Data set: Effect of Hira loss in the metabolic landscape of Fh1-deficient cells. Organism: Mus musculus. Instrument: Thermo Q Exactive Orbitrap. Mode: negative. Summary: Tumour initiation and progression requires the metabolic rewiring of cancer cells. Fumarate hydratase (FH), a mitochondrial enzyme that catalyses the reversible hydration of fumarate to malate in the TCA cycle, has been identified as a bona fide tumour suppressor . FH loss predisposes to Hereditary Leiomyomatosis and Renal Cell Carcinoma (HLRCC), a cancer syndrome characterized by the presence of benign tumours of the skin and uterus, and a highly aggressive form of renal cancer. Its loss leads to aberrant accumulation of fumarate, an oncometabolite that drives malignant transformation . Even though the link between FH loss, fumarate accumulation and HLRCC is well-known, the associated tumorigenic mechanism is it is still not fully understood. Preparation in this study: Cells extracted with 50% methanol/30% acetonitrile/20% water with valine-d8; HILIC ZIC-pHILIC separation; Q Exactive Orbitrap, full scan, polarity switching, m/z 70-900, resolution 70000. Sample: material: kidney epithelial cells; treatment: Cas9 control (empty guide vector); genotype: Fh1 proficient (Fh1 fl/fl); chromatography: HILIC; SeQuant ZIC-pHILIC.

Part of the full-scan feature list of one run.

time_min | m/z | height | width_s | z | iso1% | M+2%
7.18 | 304.017 | 2.8e5 | 56 | - | - | -
7.18 | 197.958 | 2.8e5 | 24 | - | - | -
7.18 | 236.929 | 1.7e5 | 21 | - | - | -
7.18 | 207.072 | 1.6e5 | 16 | - | - | -
7.18 | 134.944 | 1.6e5 | 21 | - | - | -
7.18 | 79.956 | 8.9e4 | 14 | - | - | -
7.20 | 232.925 | 9.5e5 | 29 | - | - | -
7.20 | 332.917 | 6.9e5 | 21 | 1 | 16 | -
7.20 | 132.947 | 4.6e5 | 21 | - | - | -
7.20 | 205.075 | 4.1e5 | 21 | - | - | -
7.20 | 306.013 | 2.5e5 | 26 | - | - | -
7.20 | 253.942 | 1.6e5 | 23 | - | - | -
7.20 | 233.935 | 1.2e5 | 22 | - | - | -
7.21 | 336.899 | 4.4e5 | 21 | 1 | 28 | -
7.21 | 329.923 | 3.6e5 | 22 | - | - | -
7.21 | 173.093 | 1.4e5 | 23 | - | - | -
7.21 | 173.958 | 1.1e5 | 19 | - | - | -
7.21 | 396.866 | 1.0e5 | 15 | - | - | -
7.21 | 366.887 | 9.3e4 | 25 | - | - | -
7.23 | 406.903 | 1.0e5 | 26 | - | - | -
7.23 | 246.071 | 9.0e4 | 7 | - | - | -
7.25 | 198.955 | 1.1e6 | 23 | - | - | -
7.25 | 252.942 | 7.8e5 | 23 | - | - | -
7.25 | 234.931 | 4.3e5 | 21 | - | - | -
7.25 | 276.932 | 3.5e5 | 23 | - | - | -
7.25 | 291.067 | 1.3e5 | 14 | - | - | -
7.25 | 140.011 | 1.2e5 | 25 | - | - | -
7.25 | 515.105 | 1.2e5 | 27 | - | - | -
7.25 | 356.916 | 1.1e5 | 16 | - | - | -
7.25 | 363.972 | 9.8e4 | 16 | - | - | -
7.25 | 275.936 | 9.5e4 | 21 | - | - | -
7.25 | 302.929 | 9.4e4 | 14 | - | - | -
7.27 | 94.925 | 8.8e5 | 47 | - | - | -
7.27 | 193.014 | 6.5e5 | 13 | - | - | -
7.27 | 258.922 | 5.2e5 | 23 | - | - | -
7.27 | 311.913 | 4.6e5 | 22 | - | - | -
7.27 | 254.939 | 3.4e5 | 23 | - | - | -
7.27 | 289.070 | 3.0e5 | 20 | - | - | -
7.27 | 96.922 | 1.5e5 | 36 | - | - | -
7.27 | 97.004 | 1.4e5 | 10 | - | - | -
7.27 | 158.034 | 1.3e5 | 14 | - | - | -
7.27 | 200.951 | 8.6e4 | 21 | - | - | -
7.29 | 195.011 | 2.5e5 | 12 | - | - | -
7.29 | 257.925 | 1.4e5 | 21 | - | - | -
7.29 | 310.903 | 9.0e4 | 21 | - | - | -
7.31 | 114.031 | 4.8e5 | 12 | - | - | -
7.31 | 346.892 | 1.6e5 | 27 | - | - | -
7.31 | 78.959 | 1.5e5 | 22 | - | - | -
7.31 | 248.060 | 1.1e5 | 36 | - | - | -
7.31 | 259.921 | 9.9e4 | 16 | - | - | -
7.35 | 92.928 | 1.0e6 | 30 | - | - | -
7.35 | 148.044 | 1.3e5 | 37 | - | - | -
7.35 | 199.954 | 1.1e5 | 24 | - | - | -
7.39 | 75.009 | 1.1e6 | 17 | - | - | -
7.41 | 130.889 | 1.3e5 | 20 | - | - | -
7.41 | 128.892 | 1.3e5 | 20 | - | - | -
7.45 | 363.024 | 3.9e5 | 10 | - | - | -
7.47 | 140.036 | 3.9e5 | 14 | - | - | -
7.47 | 286.048 | 2.3e5 | 15 | - | - | -
7.47 | 96.973 | 1.5e5 | 7 | - | - | -
7.47 | 362.027 | 1.1e5 | 8 | - | - | -
7.49 | 181.062 | 2.1e5 | 14 | - | - | -
7.50 | 325.095 | 1.0e5 | 13 | - | - | -
7.50 | 208.072 | 9.1e4 | 17 | - | - | -
7.52 | 70.946 | 2.5e5 | 16 | - | - | -
7.52 | 216.967 | 1.5e5 | 19 | - | - | -
7.54 | 206.072 | 3.6e5 | 25 | - | - | -
7.54 | 74.025 | 1.5e5 | 24 | - | - | -
7.54 | 123.949 | 1.0e5 | 19 | - | - | -
7.56 | 85.004 | 1.4e5 | 50 | - | - | -
7.56 | 96.966 | 1.2e5 | 26 | - | - | -
7.56 | 144.039 | 1.1e5 | 19 | - | - | -
7.58 | 72.943 | 3.7e5 | 15 | - | - | -
7.58 | 217.063 | 3.4e5 | 22 | - | - | -
7.58 | 217.134 | 1.9e5 | 23 | - | - | -
7.58 | 173.082 | 1.8e5 | 35 | - | - | -
7.58 | 475.112 | 1.1e5 | 13 | - | - | -
7.60 | 102.020 | 7.3e5 | 15 | - | - | -
7.60 | 303.980 | 2.3e5 | 13 | - | - | -
7.60 | 217.131 | 1.6e5 | 27 | - | - | -
7.60 | 172.098 | 1.4e5 | 15 | - | - | -
7.60 | 133.057 | 1.3e5 | 15 | - | - | -
7.60 | 188.072 | 1.1e5 | 7 | - | - | -
7.60 | 132.900 | 8.6e4 | 7 | - | - | -
7.62 | 139.007 | 3.9e5 | 13 | - | - | -
7.62 | 219.035 | 2.8e5 | 22 | - | - | -
7.62 | 99.009 | 1.9e5 | 45 | - | - | -
7.62 | 372.141 | 1.8e5 | 14 | - | - | -
7.62 | 134.049 | 9.1e4 | 20 | - | - | -
7.64 | 172.062 | 2.9e5 | 35 | - | - | -
7.64 | 187.098 | 1.9e5 | 42 | - | - | -
7.64 | 99.970 | 1.7e5 | 12 | - | - | -
7.64 | 133.014 | 1.4e5 | 9 | - | - | -
7.64 | 128.072 | 1.1e5 | 6 | - | - | -
7.64 | 99.926 | 9.4e4 | 13 | - | - | -
7.66 | 198.078 | 2.6e5 | 32 | - | - | -
7.66 | 149.025 | 9.2e4 | 9 | - | - | -
7.66 | 134.061 | 8.8e4 | 10 | - | - | -
7.68 | 87.009 | 9.0e5 | 92 | - | - | -
7.68 | 221.050 | 5.2e5 | 23 | - | - | -
